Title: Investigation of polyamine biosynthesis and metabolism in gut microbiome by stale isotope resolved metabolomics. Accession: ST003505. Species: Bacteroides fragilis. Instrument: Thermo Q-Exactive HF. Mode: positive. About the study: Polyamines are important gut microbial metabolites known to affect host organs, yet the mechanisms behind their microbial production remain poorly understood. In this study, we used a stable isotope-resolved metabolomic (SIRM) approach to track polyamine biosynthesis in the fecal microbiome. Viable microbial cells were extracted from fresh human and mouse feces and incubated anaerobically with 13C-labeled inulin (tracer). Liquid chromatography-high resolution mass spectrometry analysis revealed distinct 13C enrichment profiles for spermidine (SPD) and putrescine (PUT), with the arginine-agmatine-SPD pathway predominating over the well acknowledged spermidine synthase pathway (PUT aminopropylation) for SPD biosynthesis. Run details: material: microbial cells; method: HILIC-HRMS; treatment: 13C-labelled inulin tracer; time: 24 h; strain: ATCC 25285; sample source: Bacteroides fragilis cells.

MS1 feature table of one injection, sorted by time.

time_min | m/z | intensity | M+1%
10.53 | 205.1182 | 2.8e5 | -
10.55 | 246.1559 | 1.1e6 | -
10.55 | 294.6403 | 6.9e5 | 24
10.56 | 114.0916 | 5.5e5 | -
10.57 | 400.1476 | 3.0e5 | -
10.57 | 260.1359 | 3.0e5 | -
10.57 | 222.6135 | 2.8e5 | -
10.58 | 242.1498 | 2.6e5 | -
10.58 | 173.1648 | 2.4e5 | -
10.59 | 445.5648 | 2.5e5 | -
10.60 | 396.3945 | 5.8e5 | 31
10.60 | 303.1773 | 3.1e5 | -
10.60 | 231.0263 | 3.1e5 | -
10.60 | 136.0618 | 3.0e5 | -
10.61 | 193.6109 | 2.1e6 | 16
10.61 | 399.1442 | 1.6e6 | -
10.61 | 158.1539 | 1.6e6 | 11
10.61 | 386.2143 | 1.1e6 | -
10.61 | 262.1032 | 7.8e5 | -
10.61 | 289.1616 | 2.6e5 | -
10.61 | 185.1032 | 2.6e5 | -
10.62 | 171.1127 | 1.1e6 | -
10.62 | 162.0760 | 9.3e5 | -
10.62 | 172.0716 | 9.2e5 | -
10.62 | 277.1505 | 5.5e5 | 17
10.63 | 428.1760 | 1.0e6 | 19
10.63 | 221.0767 | 8.0e5 | 9
10.63 | 380.2023 | 6.0e5 | 16
10.63 | 476.1981 | 4.4e5 | 21
10.63 | 213.6138 | 3.1e5 | -
10.63 | 261.1556 | 2.9e5 | -
10.63 | 408.5421 | 2.8e5 | 80
10.63 | 249.1444 | 2.4e5 | -
10.63 | 309.6455 | 2.3e5 | -
10.68 | 180.0865 | 1.5e6 | 7
10.68 | 206.1135 | 2.9e5 | -
10.72 | 59.0611 | 1.8e6 | -
10.72 | 248.0875 | 5.7e5 | -
10.72 | 207.1491 | 4.4e5 | 18
10.72 | 343.1610 | 3.7e5 | 17
10.73 | 380.6767 | 2.5e5 | 48
10.74 | 293.6505 | 4.2e5 | -
10.74 | 229.6214 | 3.8e5 | 34
10.78 | 234.1446 | 6.5e5 | -
10.78 | 250.1346 | 3.4e5 | 25
10.78 | 357.1839 | 3.3e5 | -
10.79 | 262.1508 | 6.1e5 | 8
10.79 | 335.0735 | 5.0e5 | -
10.79 | 324.0588 | 4.2e5 | -
10.79 | 309.0747 | 3.3e5 | -
10.79 | 290.1456 | 3.3e5 | -
10.81 | 273.6348 | 5.6e5 | -
10.81 | 330.1601 | 3.7e5 | -
10.81 | 310.1130 | 2.4e5 | -
10.82 | 205.0818 | 1.9e6 | -
10.82 | 262.1395 | 6.6e5 | 10
10.82 | 114.0915 | 6.0e5 | -
10.82 | 301.1502 | 3.8e5 | -
10.82 | 193.9879 | 3.1e5 | -
10.82 | 318.1297 | 2.8e5 | -
10.86 | 98.9845 | 5.8e5 | -
10.86 | 498.2301 | 3.1e5 | -
10.87 | 329.1566 | 2.5e6 | -
10.87 | 132.0114 | 2.1e6 | -
10.87 | 296.0973 | 1.6e6 | 13
10.87 | 304.1612 | 1.3e6 | 14
10.87 | 314.0359 | 1.1e6 | -
10.87 | 364.1715 | 4.8e5 | 34
10.87 | 374.1754 | 2.8e5 | -
10.88 | 86.0064 | 2.9e5 | -
10.88 | 256.9276 | 2.8e5 | -
10.89 | 397.1449 | 2.5e5 | -
10.89 | 498.5646 | 2.4e5 | -
10.90 | 59.0611 | 1.8e6 | -
10.90 | 374.0570 | 5.2e5 | -
10.93 | 233.1131 | 2.5e5 | -
10.94 | 176.9614 | 1.4e6 | -
10.94 | 114.0915 | 5.9e5 | 8
10.94 | 273.1191 | 2.4e5 | -
10.95 | 293.0976 | 5.3e5 | -
10.95 | 278.0632 | 4.2e5 | -
10.95 | 373.9244 | 3.1e5 | -
10.96 | 400.1935 | 3.6e5 | 20
10.96 | 310.4883 | 2.7e5 | -
10.97 | 381.6719 | 2.9e5 | 48
10.98 | 118.0864 | 2.8e6 | -
10.98 | 204.1342 | 1.7e6 | 10
10.98 | 276.1076 | 3.2e5 | -
10.99 | 59.0611 | 1.8e6 | -
10.99 | 243.0263 | 5.5e5 | -
10.99 | 209.6058 | 3.9e5 | 18
11.01 | 275.1459 | 4.6e5 | -
11.01 | 259.1707 | 3.9e5 | 34
11.01 | 418.2040 | 3.0e5 | -
11.01 | 109.0287 | 2.8e5 | -
11.01 | 312.1298 | 2.6e5 | -
11.02 | 87.0446 | 1.4e6 | -
11.02 | 86.0605 | 1.3e6 | -
11.03 | 338.1745 | 3.5e5 | -
11.04 | 276.1552 | 1.6e6 | 12
